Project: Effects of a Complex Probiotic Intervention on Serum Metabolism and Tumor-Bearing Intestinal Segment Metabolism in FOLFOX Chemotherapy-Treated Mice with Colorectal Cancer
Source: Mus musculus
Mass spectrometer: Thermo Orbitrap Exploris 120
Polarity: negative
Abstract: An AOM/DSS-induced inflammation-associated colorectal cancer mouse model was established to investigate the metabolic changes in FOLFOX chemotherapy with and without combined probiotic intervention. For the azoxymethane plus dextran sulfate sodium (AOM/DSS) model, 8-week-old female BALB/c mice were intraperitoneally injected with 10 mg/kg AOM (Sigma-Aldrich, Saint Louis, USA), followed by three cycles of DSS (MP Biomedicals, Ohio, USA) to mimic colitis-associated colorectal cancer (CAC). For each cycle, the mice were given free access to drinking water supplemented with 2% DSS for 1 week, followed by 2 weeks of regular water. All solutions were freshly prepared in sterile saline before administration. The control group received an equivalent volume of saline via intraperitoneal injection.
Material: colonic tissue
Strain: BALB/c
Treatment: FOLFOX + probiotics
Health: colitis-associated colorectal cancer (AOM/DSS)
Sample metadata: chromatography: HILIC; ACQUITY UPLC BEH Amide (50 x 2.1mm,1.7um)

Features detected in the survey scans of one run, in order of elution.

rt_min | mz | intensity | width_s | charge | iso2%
1.92 | 743.407 | 3.1e5 | 3 | - | -
1.92 | 874.419 | 2.6e5 | 3 | - | -
1.92 | 469.104 | 2.6e5 | 5 | - | -
1.92 | 84.712 | 1.9e5 | 3 | - | -
1.92 | 204.047 | 1.8e5 | 6 | - | -
1.92 | 498.351 | 1.6e5 | 3 | - | -
1.93 | 1014.452 | 1.8e6 | 4 | 1 | -
1.93 | 217.011 | 1.6e6 | 7 | - | -
1.93 | 975.638 | 1.5e6 | 3 | 1 | -
1.93 | 265.118 | 1.4e6 | 3 | - | -
1.93 | 596.391 | 1.4e6 | 3 | 1 | -
1.93 | 959.606 | 1.3e6 | 3 | 1 | -
1.93 | 961.621 | 1.1e6 | 3 | 1 | -
1.93 | 571.129 | 1.0e6 | 5 | 1 | -
1.93 | 672.333 | 9.7e5 | 3 | 1 | -
1.93 | 582.339 | 9.5e5 | 3 | - | -
1.93 | 290.059 | 8.2e5 | 10 | - | -
1.93 | 552.328 | 8.1e5 | 4 | - | -
1.93 | 291.056 | 7.3e5 | 6 | - | -
1.93 | 592.321 | 6.6e5 | 3 | 1 | -
1.93 | 189.055 | 6.4e5 | 5 | - | -
1.93 | 670.319 | 6.1e5 | 4 | - | -
1.93 | 115.021 | 5.2e5 | 5 | - | -
1.93 | 543.303 | 5.0e5 | 5 | - | -
1.93 | 307.033 | 4.4e5 | 5 | - | -
1.93 | 770.369 | 4.1e5 | 3 | - | -
1.93 | 771.374 | 4.0e5 | 3 | 1 | -
1.93 | 760.388 | 3.5e5 | 3 | - | -
1.93 | 608.294 | 3.3e5 | 3 | - | -
1.93 | 768.354 | 3.1e5 | 3 | - | -
1.93 | 282.082 | 2.7e5 | 9 | - | -
1.93 | 284.124 | 1.7e5 | 5 | - | -
1.94 | 453.164 | 1.9e6 | 3 | - | -
1.94 | 379.085 | 1.8e6 | 7 | 1 | -
1.94 | 566.380 | 1.2e6 | 3 | 1 | -
1.94 | 923.502 | 8.9e5 | 3 | 1 | -
1.94 | 212.082 | 8.2e5 | 10 | - | -
1.94 | 957.592 | 7.7e5 | 3 | - | -
1.94 | 755.315 | 6.2e5 | 4 | - | -
1.94 | 461.247 | 4.2e5 | 5 | - | -
1.94 | 590.305 | 4.2e5 | 4 | - | -
1.94 | 734.372 | 4.0e5 | 3 | - | -
1.94 | 639.268 | 3.9e5 | 5 | - | -
1.94 | 541.287 | 3.8e5 | 3 | - | -
1.94 | 606.279 | 3.6e5 | 3 | - | -
1.94 | 426.145 | 3.3e5 | 3 | - | -
1.94 | 565.287 | 2.6e5 | 7 | - | -
1.94 | 82.931 | 2.2e5 | 3 | - | -
1.94 | 579.243 | 2.2e5 | 5 | - | -
1.94 | 485.088 | 2.0e5 | 11 | - | -
1.94 | 741.391 | 1.6e5 | 3 | - | -
1.94 | 246.070 | 1.5e5 | 5 | - | -
1.95 | 215.139 | 1.5e6 | 3 | - | -
1.95 | 395.059 | 1.3e6 | 7 | - | -
1.95 | 293.113 | 9.0e5 | 3 | - | -
1.95 | 744.356 | 8.9e5 | 3 | 1 | -
1.95 | 89.032 | 7.8e5 | 6 | - | -
1.95 | 89.017 | 7.7e5 | 7 | - | -
1.95 | 931.574 | 6.0e5 | 3 | - | -
1.95 | 933.589 | 4.5e5 | 3 | 1 | -
1.95 | 273.127 | 4.3e5 | 3 | - | -
1.95 | 254.032 | 3.5e5 | 4 | - | -
1.95 | 563.269 | 3.0e5 | 4 | - | -
1.95 | 540.329 | 2.5e5 | 3 | - | -
1.95 | 252.087 | 2.1e5 | 3 | - | -
1.95 | 196.028 | 2.0e5 | 3 | - | -
1.95 | 114.025 | 1.6e5 | 3 | - | -
1.97 | 540.365 | 1.6e6 | 3 | 1 | -
1.97 | 570.376 | 1.3e6 | 3 | 1 | -
1.97 | 604.309 | 9.3e5 | 4 | 1 | -
1.97 | 988.436 | 7.8e5 | 3 | 1 | -
1.97 | 145.050 | 7.3e5 | 4 | - | -
1.97 | 144.066 | 5.8e5 | 3 | - | -
1.97 | 736.351 | 4.8e5 | 3 | - | -
1.97 | 364.179 | 4.3e5 | 4 | - | -
1.97 | 241.092 | 4.2e5 | 3 | - | -
1.97 | 644.302 | 3.7e5 | 3 | - | -
1.97 | 403.181 | 3.5e5 | 3 | - | -
1.97 | 438.125 | 3.3e5 | 3 | - | -
1.97 | 346.062 | 2.9e5 | 3 | - | -
1.97 | 636.103 | 2.2e5 | 9 | - | -
1.97 | 169.040 | 2.0e5 | 7 | - | -
1.97 | 219.009 | 1.5e5 | 5 | - | -
1.98 | 732.393 | 1.1e6 | 3 | 1 | 23
1.98 | 296.616 | 1.1e6 | 3 | - | -
1.98 | 353.054 | 9.6e5 | 10 | 1 | -
1.98 | 537.254 | 8.6e5 | 3 | - | -
1.98 | 303.093 | 8.2e5 | 11 | - | -
1.98 | 553.228 | 7.4e5 | 3 | - | -
1.98 | 905.561 | 7.3e5 | 3 | - | -
1.98 | 564.291 | 6.9e5 | 3 | - | -
1.98 | 515.269 | 5.0e5 | 3 | - | -
1.98 | 580.264 | 4.7e5 | 3 | 1 | -
1.98 | 526.313 | 4.5e5 | 3 | - | -
1.98 | 261.045 | 3.7e5 | 7 | - | -
1.98 | 543.340 | 3.2e5 | 3 | - | -
1.98 | 616.346 | 3.1e5 | 3 | - | -
1.98 | 392.033 | 2.9e5 | 9 | - | -
1.98 | 742.339 | 2.6e5 | 3 | - | -
1.98 | 367.098 | 2.3e5 | 3 | - | -
1.98 | 761.579 | 1.8e5 | 7 | - | -
1.98 | 158.061 | 1.8e5 | 6 | - | -
1.99 | 450.261 | 1.3e6 | 3 | 1 | -
1.99 | 171.027 | 1.2e6 | 11 | - | -
1.99 | 187.001 | 4.6e5 | 13 | - | -
1.99 | 277.023 | 3.6e5 | 9 | - | -
1.99 | 549.290 | 3.6e5 | 3 | - | -
1.99 | 527.309 | 3.3e5 | 3 | - | -
1.99 | 528.262 | 2.8e5 | 2 | - | -
1.99 | 325.031 | 2.6e5 | 9 | - | -
1.99 | 534.279 | 2.5e5 | 3 | - | -
1.99 | 330.202 | 1.8e5 | 7 | - | -
1.99 | 530.277 | 1.8e5 | 3 | - | -
1.99 | 560.273 | 1.7e5 | 3 | - | -
2.00 | 247.013 | 5.0e5 | 6 | - | -
2.00 | 174.001 | 4.6e5 | 7 | - | -
2.00 | 294.112 | 3.4e5 | 3 | - | -
2.00 | 210.038 | 2.4e5 | 7 | - | -
2.00 | 620.130 | 2.0e5 | 10 | - | -
2.01 | 352.050 | 1.1e6 | 11 | - | -
2.01 | 240.098 | 1.1e6 | 11 | - | -
2.01 | 706.377 | 4.8e5 | 3 | - | -
2.01 | 259.129 | 3.5e5 | 3 | - | -
2.01 | 523.275 | 3.1e5 | 3 | - | -
2.01 | 142.050 | 3.0e5 | 3 | - | -
2.01 | 275.057 | 2.7e5 | 10 | - | -
2.01 | 501.293 | 2.5e5 | 3 | - | -
2.01 | 322.124 | 2.0e5 | 2 | - | -
2.01 | 189.975 | 1.9e5 | 5 | - | -
2.01 | 341.004 | 1.9e5 | 9 | - | -
2.02 | 103.039 | 1.6e6 | 2 | - | -
2.02 | 365.049 | 4.1e5 | 8 | - | -
2.02 | 280.096 | 3.4e5 | 3 | - | -
2.02 | 171.014 | 2.9e5 | 8 | - | -
2.02 | 231.035 | 2.5e5 | 10 | - | -
2.02 | 196.047 | 2.3e5 | 3 | - | -
2.03 | 111.020 | 1.4e6 | 5 | - | -
2.03 | 156.990 | 1.3e6 | 6 | - | -
2.03 | 201.025 | 1.1e6 | 7 | - | -
2.03 | 217.002 | 1.0e6 | 6 | - | -
2.03 | 109.040 | 8.6e5 | 7 | - | -
2.03 | 368.023 | 7.6e5 | 9 | 1 | -
2.03 | 239.986 | 3.7e5 | 3 | - | -
2.03 | 362.163 | 2.8e5 | 3 | - | -
2.03 | 347.035 | 2.1e5 | 4 | - | -
2.03 | 203.022 | 1.7e5 | 4 | - | -
2.03 | 418.109 | 1.6e5 | 3 | - | -
2.03 | 148.040 | 1.5e5 | 7 | - | -
2.04 | 349.075 | 5.5e5 | 8 | - | -
2.04 | 95.025 | 2.7e5 | 33 | - | -
2.04 | 485.220 | 2.3e5 | 5 | - | -
2.04 | 300.192 | 1.8e5 | 3 | - | -
2.04 | 131.071 | 1.7e5 | 3 | - | -
2.04 | 257.042 | 1.5e5 | 7 | - | -
2.05 | 229.069 | 1.9e6 | 2 | - | -
2.05 | 215.053 | 1.2e6 | 3 | - | -
2.05 | 185.042 | 1.1e6 | 3 | - | -
2.05 | 184.061 | 7.7e5 | 3 | - | -
2.05 | 231.027 | 5.3e5 | 3 | - | -
2.05 | 284.061 | 4.5e5 | 11 | - | -
2.05 | 261.029 | 3.2e5 | 3 | - | -
2.05 | 204.067 | 3.1e5 | 5 | - | -
2.05 | 305.055 | 2.9e5 | 5 | - | -
2.05 | 393.101 | 2.8e5 | 3 | - | -
2.05 | 224.053 | 2.5e5 | 2 | - | -
2.05 | 188.017 | 2.4e5 | 3 | - | -
2.05 | 453.001 | 2.0e5 | 9 | - | -
2.05 | 409.074 | 1.9e5 | 2 | - | -
2.05 | 193.071 | 1.7e5 | 3 | - | -
2.05 | 450.026 | 1.6e5 | 6 | - | -
2.05 | 211.946 | 1.6e5 | 18 | - | -
2.07 | 301.072 | 1.2e6 | 3 | - | -
2.07 | 287.057 | 1.2e6 | 3 | 1 | 10
2.07 | 147.066 | 4.6e5 | 3 | - | -
2.07 | 286.060 | 2.6e5 | 3 | - | -
2.07 | 174.016 | 2.5e5 | 3 | - | -
2.07 | 511.325 | 1.9e5 | 3 | - | -
2.07 | 288.965 | 1.7e5 | 3 | - | -
2.08 | 151.061 | 1.5e6 | 5 | 1 | -
2.08 | 269.053 | 5.9e5 | 4 | - | -
2.08 | 286.176 | 4.4e5 | 3 | - | -
2.08 | 271.051 | 2.2e5 | 4 | - | -
2.08 | 387.031 | 1.8e5 | 3 | - | -
2.09 | 249.078 | 9.5e5 | 4 | 1 | -
2.09 | 233.077 | 4.6e5 | 5 | - | -
2.09 | 241.118 | 3.4e5 | 3 | - | -
2.09 | 197.066 | 2.4e5 | 3 | - | -
2.09 | 248.082 | 2.2e5 | 5 | - | -
2.10 | 369.227 | 1.5e6 | 8 | 1 | -
2.10 | 470.274 | 2.5e5 | 4 | - | -
2.10 | 279.134 | 2.5e5 | 6 | - | -
2.10 | 530.278 | 2.1e5 | 4 | - | -
2.10 | 454.287 | 2.0e5 | 4 | - | -
2.10 | 492.257 | 1.7e5 | 5 | - | -
2.10 | 335.059 | 1.6e5 | 5 | - | -
2.11 | 291.044 | 9.5e5 | 5 | 1 | -
2.11 | 265.118 | 6.3e5 | 3 | - | -
2.11 | 354.039 | 4.9e5 | 7 | - | -
2.11 | 235.039 | 4.1e5 | 3 | - | -
2.11 | 213.066 | 3.4e5 | 5 | - | -
